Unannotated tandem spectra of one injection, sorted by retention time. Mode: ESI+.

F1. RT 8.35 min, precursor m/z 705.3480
[365.133, 999]; [585.431, 610]; [702.375, 237]; [366.137, 202]; [265.102, 192]; [163.072, 167]; [605.450, 161]; [541.397, 141]; [701.346, 126]; [703.493, 88]
[331.171, 86]; [105.031, 73]; [116.079, 71]; [449.873, 71]; [586.446, 71]; [175.153, 68]; [193.049, 66]; [703.365, 63]

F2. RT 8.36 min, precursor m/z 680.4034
[177.090, 999]; [341.266, 603]; [377.193, 494]; [365.133, 435]; [337.103, 398]; [105.032, 206]; [342.269, 178]; [663.409, 174]; [366.136, 148]; [541.369, 130]
[378.196, 102]; [598.484, 99]; [178.092, 92]; [123.043, 65]; [111.042, 60]; [542.373, 52]; [664.413, 52]; [581.466, 47]

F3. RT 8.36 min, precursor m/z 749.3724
[629.460, 999]; [231.194, 744]; [298.733, 687]; [269.715, 673]; [337.101, 659]; [173.152, 645]; [630.460, 595]; [214.149, 553]; [743.560, 545]; [747.557, 503]
[299.237, 496]; [233.172, 446]; [115.109, 383]; [647.469, 383]; [669.514, 340]; [117.086, 333]; [270.217, 333]; [649.481, 333]

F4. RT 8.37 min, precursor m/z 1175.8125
[599.424, 999]; [600.428, 440]; [397.381, 262]; [601.442, 160]; [398.385, 118]; [595.469, 107]; [594.465, 87]; [399.392, 85]; [147.122, 77]; [162.130, 70]
[640.444, 63]; [215.179, 59]; [1173.711, 57]; [1063.645, 55]; [261.297, 52]; [279.105, 50]; [355.344, 50]; [136.114, 48]

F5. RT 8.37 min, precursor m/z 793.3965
[673.478, 999]; [692.500, 928]; [239.081, 357]; [693.505, 357]; [630.465, 333]; [675.626, 321]; [287.147, 297]; [337.105, 297]; [618.541, 297]; [791.139, 297]
[480.337, 286]; [111.041, 273]; [139.111, 273]; [365.133, 273]; [211.127, 262]; [237.078, 262]; [237.222, 262]; [685.381, 262]

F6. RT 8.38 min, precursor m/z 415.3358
[187.150, 999]; [396.375, 850]; [215.176, 595]; [96.087, 531]; [105.069, 531]; [123.117, 531]; [149.044, 531]; [167.107, 531]; [103.055, 510]; [353.291, 510]
[107.082, 489]; [125.097, 489]; [277.788, 468]; [339.327, 468]; [413.266, 468]; [175.110, 446]; [258.857, 425]; [412.345, 425]

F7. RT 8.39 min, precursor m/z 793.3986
[673.490, 999]; [337.101, 495]; [365.136, 495]; [478.311, 417]; [674.491, 365]; [153.051, 295]; [405.303, 295]; [283.109, 261]; [675.482, 252]; [151.107, 243]
[197.123, 243]; [693.503, 243]; [691.499, 226]; [268.171, 217]; [477.320, 217]; [171.062, 209]; [455.359, 209]; [705.361, 209]

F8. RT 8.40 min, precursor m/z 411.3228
[177.087, 999]; [323.236, 720]; [391.297, 627]; [97.064, 604]; [127.007, 604]; [154.988, 557]; [265.103, 511]; [373.257, 511]; [391.379, 511]; [409.387, 488]
[144.091, 465]; [152.059, 465]; [267.269, 465]; [200.180, 441]; [324.266, 441]; [359.267, 441]

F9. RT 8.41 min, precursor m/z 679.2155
[365.134, 999]; [337.103, 444]; [366.137, 403]; [377.195, 181]; [341.269, 161]; [177.088, 133]; [338.102, 123]; [378.195, 71]; [342.266, 69]; [379.244, 67]
[361.248, 52]; [367.140, 52]; [209.107, 50]; [663.408, 50]; [141.108, 48]; [310.282, 48]; [111.041, 46]; [117.091, 46]

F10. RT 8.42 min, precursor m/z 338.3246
[321.313, 999]; [303.306, 916]; [123.116, 437]; [198.180, 381]; [212.198, 347]; [149.129, 340]; [219.207, 298]; [226.212, 298]; [139.148, 284]; [191.179, 284]
[177.160, 277]; [109.098, 263]; [97.099, 250]; [223.203, 243]; [100.076, 236]; [111.116, 236]; [114.090, 236]; [322.310, 229]

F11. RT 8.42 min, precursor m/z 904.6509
[560.397, 999]; [208.096, 420]; [887.655, 420]; [901.614, 405]; [359.279, 391]; [131.070, 377]; [428.811, 377]; [477.357, 377]; [338.112, 362]; [572.046, 362]
[117.065, 347]; [217.193, 347]; [236.109, 347]; [485.348, 347]; [563.339, 347]; [191.068, 333]; [369.270, 333]; [537.883, 333]

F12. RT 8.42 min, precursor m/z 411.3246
[408.306, 999]; [188.152, 918]; [217.191, 918]; [145.104, 879]; [158.966, 879]; [215.016, 879]; [246.223, 839]; [177.129, 799]; [359.256, 799]; [369.025, 799]
[394.410, 799]; [217.080, 719]; [205.079, 559]

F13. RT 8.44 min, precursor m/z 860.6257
[489.356, 999]; [843.639, 839]; [337.106, 679]; [233.173, 660]; [467.397, 559]; [211.139, 520]; [289.991, 520]; [407.186, 520]; [490.350, 520]; [844.639, 520]
[328.285, 500]; [533.281, 500]; [857.145, 479]; [366.138, 459]; [484.398, 459]; [714.260, 459]; [391.241, 440]; [424.386, 440]

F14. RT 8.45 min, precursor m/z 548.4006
[539.906, 999]; [540.407, 468]; [542.391, 383]; [173.152, 284]; [337.104, 230]; [282.275, 212]; [542.892, 176]; [243.184, 140]; [298.736, 126]; [231.194, 122]
[543.392, 122]; [330.225, 117]; [541.416, 117]; [546.380, 117]; [328.263, 113]; [368.254, 113]; [405.326, 113]; [327.770, 108]

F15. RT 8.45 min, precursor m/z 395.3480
[393.295, 999]; [159.115, 371]; [133.099, 266]; [145.100, 229]; [173.131, 152]; [241.194, 148]; [147.115, 147]; [275.269, 138]; [289.287, 134]; [117.067, 130]
[105.069, 126]; [119.083, 118]; [255.207, 116]; [213.161, 112]; [157.100, 111]; [95.084, 102]; [111.115, 102]; [199.146, 102]

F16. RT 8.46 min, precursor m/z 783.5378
[393.295, 999]; [413.264, 438]; [394.298, 212]; [414.268, 140]; [395.299, 39]; [149.022, 33]; [377.318, 30]; [415.269, 20]; [372.311, 19]; [431.271, 19]
[281.169, 18]; [396.304, 18]; [279.168, 16]; [371.320, 16]; [301.142, 15]; [154.091, 15]; [129.053, 13]; [185.132, 13]

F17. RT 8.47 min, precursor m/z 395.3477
[393.296, 999]; [145.099, 633]; [159.115, 440]; [255.210, 384]; [133.098, 335]; [241.193, 320]; [147.117, 271]; [131.082, 246]; [201.160, 240]; [149.025, 237]
[227.173, 234]; [175.145, 231]; [150.024, 227]; [173.131, 212]; [301.288, 209]; [203.177, 194]; [185.128, 191]; [111.116, 188]

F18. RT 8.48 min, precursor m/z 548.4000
[539.911, 999]; [540.411, 810]; [542.389, 352]; [173.152, 346]; [115.109, 296]; [117.091, 234]; [540.910, 197]; [174.156, 177]; [543.386, 150]; [542.891, 144]
[298.739, 130]; [241.199, 121]; [233.173, 105]; [541.414, 101]; [175.132, 99]; [250.194, 93]; [269.719, 90]; [405.323, 90]

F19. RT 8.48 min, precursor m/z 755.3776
[365.133, 999]; [366.138, 276]; [752.072, 143]; [173.151, 106]; [269.719, 83]; [337.100, 58]; [117.086, 54]; [163.072, 53]; [301.218, 53]; [231.194, 51]
[115.108, 47]; [751.561, 47]; [249.203, 43]; [233.173, 41]; [621.422, 41]; [752.572, 41]; [157.099, 36]; [177.145, 35]

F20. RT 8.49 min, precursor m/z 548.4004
[539.910, 999]; [540.413, 624]; [173.150, 392]; [540.914, 212]; [542.388, 210]; [115.110, 167]; [231.193, 161]; [542.892, 145]; [298.738, 124]; [327.763, 106]
[233.172, 100]; [541.415, 93]; [543.393, 85]; [117.089, 78]; [269.719, 77]; [241.200, 75]; [214.152, 73]; [289.235, 72]

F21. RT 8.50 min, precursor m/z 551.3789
[539.913, 999]; [548.926, 953]; [548.426, 857]; [540.411, 849]; [549.429, 637]; [173.152, 631]; [540.914, 508]; [542.390, 486]; [542.887, 461]; [115.109, 231]
[269.720, 200]; [231.195, 188]; [298.737, 167]; [117.089, 154]; [543.392, 152]; [233.172, 142]; [243.171, 140]; [541.412, 132]

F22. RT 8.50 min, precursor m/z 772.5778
[755.575, 999]; [365.128, 774]; [770.598, 741]; [382.110, 661]; [253.289, 628]; [756.584, 580]; [381.110, 500]; [769.496, 483]; [770.092, 467]; [101.055, 435]
[431.315, 419]; [726.216, 419]; [109.098, 403]; [419.243, 403]; [337.099, 387]; [385.240, 371]; [401.298, 371]; [426.789, 371]

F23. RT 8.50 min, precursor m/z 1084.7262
[1080.821, 999]; [1079.818, 600]; [1081.825, 406]; [1082.824, 225]; [310.229, 101]; [155.067, 97]; [547.376, 97]; [337.096, 93]; [1082.642, 93]; [167.076, 89]
[703.408, 89]; [315.155, 85]; [336.760, 85]; [655.372, 85]; [656.477, 85]; [289.234, 81]; [534.413, 81]; [1009.749, 81]

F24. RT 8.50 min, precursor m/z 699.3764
[163.072, 999]; [337.101, 827]; [105.033, 570]; [343.149, 542]; [429.092, 471]; [661.489, 442]; [125.096, 371]; [255.159, 357]; [423.252, 357]; [697.461, 357]
[365.144, 342]; [696.476, 342]; [165.082, 328]; [696.685, 328]; [107.084, 314]; [378.197, 314]; [604.451, 314]; [147.099, 300]

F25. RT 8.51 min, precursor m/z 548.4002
[539.911, 999]; [540.414, 597]; [173.152, 335]; [115.111, 240]; [540.916, 209]; [542.892, 206]; [542.390, 204]; [298.739, 169]; [231.193, 132]; [269.719, 116]
[299.241, 92]; [327.762, 89]; [270.220, 88]; [233.172, 83]; [174.155, 76]; [272.195, 75]; [541.413, 72]; [289.236, 69]

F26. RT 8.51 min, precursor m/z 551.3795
[548.425, 999]; [548.927, 857]; [539.912, 542]; [540.414, 524]; [173.152, 494]; [540.915, 418]; [542.391, 407]; [549.427, 393]; [542.894, 193]; [231.194, 170]
[115.110, 161]; [541.417, 157]; [233.174, 155]; [289.238, 155]; [175.132, 141]; [117.090, 137]; [241.197, 129]; [243.175, 125]

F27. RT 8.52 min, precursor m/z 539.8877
[173.152, 999]; [269.717, 908]; [231.195, 632]; [115.111, 570]; [289.233, 480]; [298.741, 446]; [301.213, 434]; [270.218, 407]; [241.201, 384]; [385.802, 356]
[185.130, 299]; [233.173, 282]; [174.155, 254]; [214.152, 254]; [185.151, 248]; [327.757, 243]; [531.404, 243]; [272.194, 237]

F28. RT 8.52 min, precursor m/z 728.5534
[337.103, 999]; [712.561, 241]; [338.108, 224]; [711.560, 186]; [365.134, 89]; [149.059, 80]; [177.107, 74]; [265.160, 74]; [341.336, 72]; [133.085, 64]
[261.098, 59]; [713.560, 57]; [181.126, 55]; [309.195, 53]; [125.101, 51]; [225.153, 51]; [309.278, 51]; [724.556, 51]

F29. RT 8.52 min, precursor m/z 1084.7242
[1080.823, 999]; [1079.829, 955]; [1081.832, 594]; [173.157, 227]; [1082.822, 203]; [1078.697, 134]; [533.378, 129]; [1064.814, 129]; [111.113, 124]; [279.115, 119]
[285.160, 119]; [426.318, 119]; [235.193, 114]; [307.187, 114]; [663.517, 114]; [774.419, 114]; [786.410, 114]; [283.196, 109]

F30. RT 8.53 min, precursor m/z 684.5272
[667.533, 999]; [367.142, 246]; [341.342, 221]; [261.107, 200]; [177.114, 146]; [365.144, 132]; [117.088, 128]; [105.067, 125]; [668.536, 125]; [295.225, 118]
[355.286, 118]; [669.544, 111]; [265.163, 107]; [342.159, 103]; [681.469, 103]; [183.133, 100]; [415.257, 100]; [681.582, 100]

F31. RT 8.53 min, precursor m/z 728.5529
[337.103, 999]; [338.105, 315]; [711.555, 54]; [726.558, 37]; [163.111, 32]; [93.069, 29]; [578.919, 29]; [173.154, 28]; [336.017, 28]; [363.682, 28]
[673.484, 28]; [726.592, 28]; [95.080, 27]; [149.049, 27]; [327.155, 27]; [365.132, 27]; [370.941, 26]; [711.484, 26]

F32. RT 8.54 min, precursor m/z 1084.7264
[1080.825, 999]; [1079.824, 732]; [1081.832, 587]; [1082.837, 238]; [613.292, 226]; [1063.825, 192]; [1081.746, 186]; [231.187, 168]; [584.889, 163]; [115.117, 157]
[173.156, 157]; [735.473, 151]; [439.330, 145]; [328.224, 139]; [368.285, 139]; [277.182, 134]; [873.915, 134]; [205.161, 128]

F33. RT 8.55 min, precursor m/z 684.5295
[667.533, 999]; [668.531, 619]; [177.108, 336]; [221.134, 231]; [133.082, 202]; [415.249, 182]; [117.090, 178]; [265.159, 174]; [669.536, 170]; [338.104, 166]
[341.333, 162]; [309.198, 154]; [649.512, 150]; [307.253, 113]; [309.282, 109]; [365.138, 109]; [579.506, 109]; [368.143, 105]

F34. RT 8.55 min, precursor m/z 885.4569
[572.387, 999]; [341.263, 677]; [177.088, 471]; [105.032, 413]; [545.415, 413]; [498.364, 402]; [573.391, 391]; [337.098, 367]; [882.574, 356]; [235.137, 322]
[563.357, 310]; [337.125, 299]; [423.195, 299]; [883.530, 299]; [400.231, 276]; [429.274, 276]; [163.078, 264]; [497.358, 264]

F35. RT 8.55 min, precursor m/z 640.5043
[623.507, 999]; [624.508, 454]; [371.224, 182]; [625.511, 131]; [385.364, 118]; [261.104, 115]; [133.084, 112]; [281.142, 112]; [325.196, 109]; [221.138, 106]
[307.264, 106]; [353.213, 99]; [337.096, 93]; [341.341, 93]; [327.770, 90]; [429.392, 90]; [258.905, 86]; [365.130, 86]

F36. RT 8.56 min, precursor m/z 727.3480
[337.101, 999]; [338.104, 356]; [227.197, 90]; [365.133, 82]; [117.099, 54]; [383.322, 54]; [723.567, 54]; [456.352, 50]; [340.115, 48]; [197.089, 46]
[267.160, 46]; [425.378, 46]; [452.846, 46]; [155.072, 44]; [183.117, 44]; [211.052, 42]; [357.073, 42]; [366.143, 42]

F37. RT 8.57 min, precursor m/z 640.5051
[623.508, 999]; [624.510, 395]; [341.337, 192]; [133.086, 183]; [177.109, 162]; [371.225, 162]; [625.517, 103]; [385.362, 84]; [221.136, 65]; [283.179, 55]
[266.164, 53]; [637.456, 53]; [178.115, 52]; [297.321, 49]; [579.477, 49]; [265.163, 47]; [386.366, 45]; [115.108, 42]

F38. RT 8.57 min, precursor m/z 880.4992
[341.266, 999]; [177.087, 638]; [541.378, 415]; [377.193, 379]; [337.103, 313]; [111.041, 277]; [365.134, 253]; [201.111, 235]; [123.043, 217]; [510.312, 211]
[367.141, 205]; [342.274, 199]; [864.522, 199]; [105.034, 175]; [599.285, 175]; [745.346, 169]; [863.505, 162]; [259.209, 157]

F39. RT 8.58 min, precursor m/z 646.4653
[337.103, 999]; [365.135, 870]; [333.206, 612]; [366.133, 532]; [626.517, 532]; [413.263, 516]; [214.151, 435]; [642.534, 435]; [141.116, 403]; [303.128, 403]
[404.247, 403]; [129.091, 387]; [159.117, 387]; [643.474, 387]; [149.054, 371]; [185.111, 371]; [226.001, 371]; [233.189, 371]

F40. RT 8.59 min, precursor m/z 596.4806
[579.481, 999]; [580.486, 498]; [327.200, 272]; [177.109, 249]; [133.084, 186]; [221.135, 110]; [341.337, 96]; [581.495, 80]; [309.184, 78]; [328.202, 70]
[385.367, 62]; [117.089, 55]; [175.093, 49]; [311.254, 49]; [327.292, 47]; [297.314, 44]; [178.114, 43]; [223.149, 43]

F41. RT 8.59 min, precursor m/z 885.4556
[545.230, 999]; [177.089, 617]; [341.266, 497]; [745.338, 434]; [509.303, 394]; [111.041, 377]; [105.031, 365]; [763.459, 343]; [563.356, 320]; [178.095, 268]
[399.188, 257]; [881.537, 251]; [377.194, 246]; [255.156, 211]; [342.266, 194]; [417.183, 194]; [600.298, 194]; [659.447, 194]

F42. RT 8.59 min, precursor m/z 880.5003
[177.091, 999]; [341.267, 594]; [377.194, 485]; [541.373, 344]; [101.058, 311]; [201.109, 259]; [864.520, 245]; [342.270, 240]; [111.043, 212]; [221.081, 203]
[378.198, 179]; [105.034, 174]; [255.161, 174]; [577.298, 165]; [545.230, 155]; [741.477, 146]; [863.514, 146]; [95.051, 141]

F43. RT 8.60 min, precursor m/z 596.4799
[579.480, 999]; [580.484, 547]; [327.199, 207]; [133.084, 139]; [341.340, 91]; [582.491, 65]; [581.487, 62]; [283.172, 60]; [385.360, 57]; [594.504, 57]
[177.109, 56]; [365.136, 56]; [255.225, 54]; [111.116, 52]; [265.165, 52]; [178.103, 47]; [302.141, 46]; [251.125, 44]

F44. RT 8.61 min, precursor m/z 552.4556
[535.455, 999]; [536.458, 316]; [341.338, 154]; [283.172, 151]; [133.083, 97]; [385.366, 95]; [177.110, 78]; [221.135, 69]; [253.286, 64]; [538.461, 63]
[342.339, 54]; [386.373, 53]; [537.460, 47]; [337.105, 40]; [338.109, 40]; [403.369, 37]; [447.401, 37]; [214.163, 35]

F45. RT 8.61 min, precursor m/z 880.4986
[177.089, 999]; [341.266, 515]; [451.348, 291]; [342.269, 248]; [577.293, 233]; [377.193, 215]; [541.378, 202]; [129.052, 184]; [545.231, 147]; [111.043, 132]
[201.109, 126]; [365.134, 116]; [378.196, 116]; [105.032, 113]; [509.308, 107]; [345.128, 104]; [563.355, 104]; [505.244, 101]

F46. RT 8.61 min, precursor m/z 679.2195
[365.133, 999]; [337.103, 535]; [366.135, 339]; [338.106, 170]; [227.200, 86]; [283.258, 60]; [367.134, 51]; [174.162, 45]; [677.427, 44]; [676.606, 42]
[177.124, 38]; [263.119, 38]; [214.151, 36]; [233.173, 36]; [515.395, 36]; [112.087, 35]; [338.196, 35]; [493.368, 35]

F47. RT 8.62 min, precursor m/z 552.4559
[535.454, 999]; [536.462, 367]; [283.174, 120]; [341.339, 119]; [177.109, 95]; [385.362, 89]; [133.083, 85]; [221.133, 61]; [491.432, 61]; [537.462, 51]
[240.145, 42]; [386.391, 40]; [95.080, 36]; [386.359, 36]; [510.891, 36]; [183.136, 34]; [285.166, 34]; [550.516, 34]

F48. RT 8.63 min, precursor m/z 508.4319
[491.430, 999]; [492.433, 396]; [239.149, 214]; [133.083, 140]; [240.150, 72]; [195.119, 67]; [493.442, 66]; [177.110, 59]; [385.360, 49]; [125.128, 42]
[403.380, 35]; [221.137, 30]; [341.346, 27]; [99.112, 26]; [111.081, 26]; [134.085, 25]; [201.109, 25]; [117.088, 23]

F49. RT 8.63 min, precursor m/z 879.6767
[451.353, 999]; [469.361, 454]; [452.355, 293]; [377.199, 181]; [177.089, 137]; [533.375, 135]; [365.128, 117]; [470.364, 117]; [453.358, 105]; [541.369, 99]
[201.111, 89]; [341.269, 87]; [429.367, 87]; [483.370, 80]; [465.380, 64]; [337.096, 60]; [489.351, 60]; [129.053, 57]

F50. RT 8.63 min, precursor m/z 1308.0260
[451.353, 999]; [879.719, 850]; [469.364, 515]; [880.720, 458]; [452.355, 369]; [881.713, 127]; [470.368, 103]; [429.365, 99]; [882.711, 47]; [209.144, 35]
[492.375, 31]; [671.534, 31]; [453.833, 30]; [451.238, 29]; [452.178, 27]; [456.887, 27]; [758.385, 27]; [877.692, 27]

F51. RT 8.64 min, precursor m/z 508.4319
[491.429, 999]; [492.433, 326]; [239.146, 287]; [177.109, 115]; [133.085, 111]; [493.438, 99]; [151.095, 60]; [240.151, 46]; [505.374, 44]; [195.121, 43]
[342.346, 31]; [493.396, 31]; [447.394, 30]; [239.106, 29]; [494.415, 29]; [178.091, 26]; [141.066, 25]; [183.203, 25]

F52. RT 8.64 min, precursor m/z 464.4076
[447.401, 999]; [195.122, 290]; [448.406, 254]; [133.084, 158]; [449.407, 82]; [177.110, 71]; [255.264, 58]; [107.067, 52]; [197.222, 52]; [313.306, 40]
[341.337, 40]; [282.283, 28]; [403.352, 28]; [139.073, 27]; [271.070, 27]; [134.086, 26]; [196.126, 26]; [297.301, 26]

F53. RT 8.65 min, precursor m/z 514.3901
[177.089, 999]; [178.093, 398]; [105.030, 359]; [163.114, 281]; [139.012, 252]; [145.011, 252]; [265.112, 252]; [111.119, 242]; [291.259, 223]; [497.428, 223]
[95.082, 204]; [143.015, 204]; [151.112, 204]; [175.114, 204]; [214.160, 204]; [377.184, 204]; [217.079, 194]; [115.019, 184]

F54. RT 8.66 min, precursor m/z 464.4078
[447.402, 999]; [448.407, 274]; [195.122, 214]; [133.084, 136]; [177.111, 66]; [449.412, 50]; [341.343, 49]; [151.099, 44]; [196.122, 38]; [255.264, 26]
[89.058, 25]; [111.120, 22]; [127.147, 21]; [134.085, 21]; [403.374, 20]; [359.348, 19]; [197.128, 19]; [323.138, 19]

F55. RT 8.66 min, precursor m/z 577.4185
[568.930, 999]; [569.434, 802]; [569.933, 376]; [173.153, 345]; [261.105, 235]; [337.101, 231]; [571.411, 226]; [231.197, 213]; [117.090, 199]; [115.110, 186]
[365.134, 150]; [571.911, 148]; [269.717, 143]; [175.131, 94]; [241.102, 94]; [272.195, 94]; [349.261, 90]; [347.283, 87]

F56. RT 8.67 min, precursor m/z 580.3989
[577.445, 999]; [577.948, 999]; [578.446, 577]; [569.432, 563]; [173.151, 562]; [568.931, 503]; [569.932, 477]; [571.407, 262]; [115.109, 254]; [571.910, 254]
[233.173, 202]; [269.717, 130]; [365.132, 130]; [231.197, 128]; [337.109, 119]; [298.734, 113]; [327.762, 109]; [267.155, 107]

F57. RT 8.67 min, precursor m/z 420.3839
[151.095, 999]; [403.375, 912]; [404.380, 348]; [133.086, 239]; [253.285, 115]; [337.110, 80]; [183.210, 76]; [105.075, 58]; [342.354, 56]; [134.092, 51]
[111.115, 49]; [155.176, 49]; [211.234, 49]; [223.886, 49]; [365.137, 49]; [379.080, 49]; [259.244, 45]; [281.241, 45]

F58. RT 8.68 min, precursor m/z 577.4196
[568.932, 999]; [569.433, 650]; [173.152, 380]; [571.410, 243]; [569.936, 220]; [115.111, 177]; [269.716, 171]; [571.913, 166]; [298.737, 158]; [233.171, 142]
[337.103, 119]; [231.194, 117]; [272.195, 101]; [365.135, 101]; [570.430, 88]; [117.088, 80]; [270.218, 68]; [327.755, 66]

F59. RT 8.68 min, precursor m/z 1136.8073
[117.089, 999]; [173.150, 867]; [115.110, 829]; [1119.831, 829]; [525.951, 547]; [231.189, 528]; [577.400, 509]; [139.911, 490]; [307.201, 471]; [563.192, 452]
[113.098, 433]; [289.030, 433]; [300.065, 433]; [347.281, 433]; [485.230, 433]; [1133.319, 433]; [309.215, 414]; [339.045, 414]

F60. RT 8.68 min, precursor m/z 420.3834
[151.095, 999]; [403.376, 930]; [404.378, 268]; [133.085, 161]; [337.093, 150]; [341.339, 150]; [405.377, 144]; [155.176, 109]; [98.971, 75]; [149.022, 75]
[153.098, 72]; [169.197, 72]; [142.166, 69]; [362.337, 69]; [168.036, 66]; [374.349, 63]; [379.080, 63]; [151.124, 60]

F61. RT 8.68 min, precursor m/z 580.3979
[577.947, 999]; [577.445, 653]; [568.931, 518]; [578.447, 459]; [569.433, 358]; [173.152, 287]; [569.933, 269]; [571.911, 251]; [115.110, 156]; [571.411, 152]
[327.756, 142]; [269.717, 107]; [231.193, 93]; [572.419, 81]; [117.089, 77]; [159.135, 70]; [298.738, 69]; [175.131, 66]

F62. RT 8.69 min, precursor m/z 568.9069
[173.152, 999]; [231.192, 466]; [327.762, 367]; [115.110, 332]; [298.741, 320]; [233.171, 308]; [269.717, 288]; [117.088, 257]; [116.116, 193]; [566.412, 186]
[214.155, 182]; [299.744, 182]; [175.131, 178]; [291.218, 178]; [347.280, 170]; [174.152, 162]; [357.269, 158]; [243.173, 154]

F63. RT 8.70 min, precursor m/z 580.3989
[577.948, 999]; [577.447, 831]; [569.435, 623]; [578.449, 476]; [568.932, 456]; [173.152, 339]; [569.936, 268]; [571.409, 232]; [571.913, 229]; [115.111, 184]
[231.193, 146]; [117.090, 142]; [272.193, 119]; [269.718, 114]; [570.437, 113]; [233.171, 105]; [298.737, 103]; [327.759, 89]

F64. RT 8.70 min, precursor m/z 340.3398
[338.105, 999]; [163.073, 386]; [105.034, 228]; [298.160, 167]; [183.095, 107]; [177.090, 102]; [151.139, 88]; [233.070, 88]

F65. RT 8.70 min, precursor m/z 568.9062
[173.152, 999]; [115.110, 576]; [231.191, 408]; [269.717, 381]; [117.089, 370]; [243.175, 294]; [298.741, 271]; [301.215, 233]; [201.107, 229]; [251.181, 225]
[356.786, 210]; [405.315, 210]; [313.237, 198]; [327.759, 198]; [174.152, 191]; [233.174, 187]; [241.201, 183]; [175.133, 175]

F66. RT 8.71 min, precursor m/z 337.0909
[222.945, 999]; [335.259, 925]; [335.179, 888]; [123.070, 814]; [151.094, 814]; [308.901, 740]

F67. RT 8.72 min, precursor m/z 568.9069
[173.153, 999]; [231.195, 952]; [269.718, 853]; [115.109, 567]; [117.091, 473]; [327.754, 467]; [174.157, 432]; [233.173, 392]; [298.740, 362]; [328.265, 362]
[270.217, 356]; [272.193, 356]; [313.235, 316]; [201.112, 304]; [301.226, 280]; [309.231, 280]; [289.233, 275]; [234.170, 257]

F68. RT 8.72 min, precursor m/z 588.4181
[313.237, 999]; [314.240, 245]; [571.421, 225]; [459.290, 198]; [101.056, 168]; [201.111, 168]; [129.052, 150]; [315.240, 127]; [329.155, 116]; [365.129, 114]
[241.178, 104]; [111.040, 95]; [441.288, 93]; [282.253, 86]; [397.266, 75]; [173.154, 73]; [251.161, 73]; [278.153, 70]

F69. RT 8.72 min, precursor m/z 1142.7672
[1138.868, 999]; [1137.864, 459]; [1139.870, 252]; [365.131, 139]; [1140.892, 131]; [401.312, 95]; [1138.766, 95]; [679.229, 91]; [736.682, 91]; [1138.642, 91]
[176.133, 87]; [283.283, 87]; [174.160, 84]; [201.115, 84]; [211.055, 84]; [281.139, 84]; [337.101, 84]; [261.075, 80]

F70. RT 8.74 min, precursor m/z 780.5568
[365.134, 999]; [337.102, 393]; [173.153, 274]; [163.073, 148]; [115.110, 124]; [338.107, 121]; [366.138, 121]; [772.070, 116]; [117.088, 82]; [175.128, 82]
[773.073, 80]; [778.412, 68]; [778.678, 66]; [233.174, 63]; [283.263, 63]; [465.366, 63]; [343.147, 61]; [777.596, 56]

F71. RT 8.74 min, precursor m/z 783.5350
[365.134, 999]; [781.095, 772]; [780.596, 703]; [781.599, 404]; [173.152, 201]; [366.136, 198]; [115.111, 143]; [117.088, 73]; [175.132, 58]; [465.374, 58]
[174.160, 53]; [780.948, 49]; [382.114, 47]; [428.278, 46]; [617.468, 45]; [750.606, 45]; [772.089, 45]; [368.148, 44]

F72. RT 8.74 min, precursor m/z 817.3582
[365.132, 999]; [117.088, 241]; [427.282, 234]; [813.568, 227]; [91.057, 205]; [201.030, 184]; [338.336, 177]; [420.831, 177]; [527.367, 177]; [682.045, 177]
[696.377, 177]; [815.097, 177]; [105.033, 170]; [106.040, 163]; [111.044, 163]; [415.813, 163]; [539.443, 163]; [523.429, 156]

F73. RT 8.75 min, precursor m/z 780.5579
[365.133, 999]; [337.101, 233]; [173.151, 189]; [366.137, 165]; [117.090, 160]; [115.110, 91]; [233.172, 89]; [465.369, 83]; [466.384, 59]; [269.726, 58]
[291.210, 57]; [175.131, 55]; [427.288, 55]; [255.234, 54]; [163.074, 53]; [778.688, 50]; [772.085, 48]; [777.585, 48]

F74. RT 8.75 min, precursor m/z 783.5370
[365.134, 999]; [781.094, 695]; [780.591, 472]; [781.600, 373]; [366.134, 173]; [173.152, 136]; [231.192, 106]; [117.090, 55]; [337.103, 53]; [772.068, 53]
[338.103, 51]; [441.298, 50]; [233.173, 42]; [427.281, 41]; [115.110, 40]; [175.130, 37]; [486.338, 35]; [780.816, 34]

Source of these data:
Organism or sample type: Homo sapiens
MS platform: maXis
Preparation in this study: Skin swab extracts analysed by LC-MS/MS on a Bruker maXis qTOF; reference samples (standards, microbial cultures) run in the same way.
Material: skin swab
Project: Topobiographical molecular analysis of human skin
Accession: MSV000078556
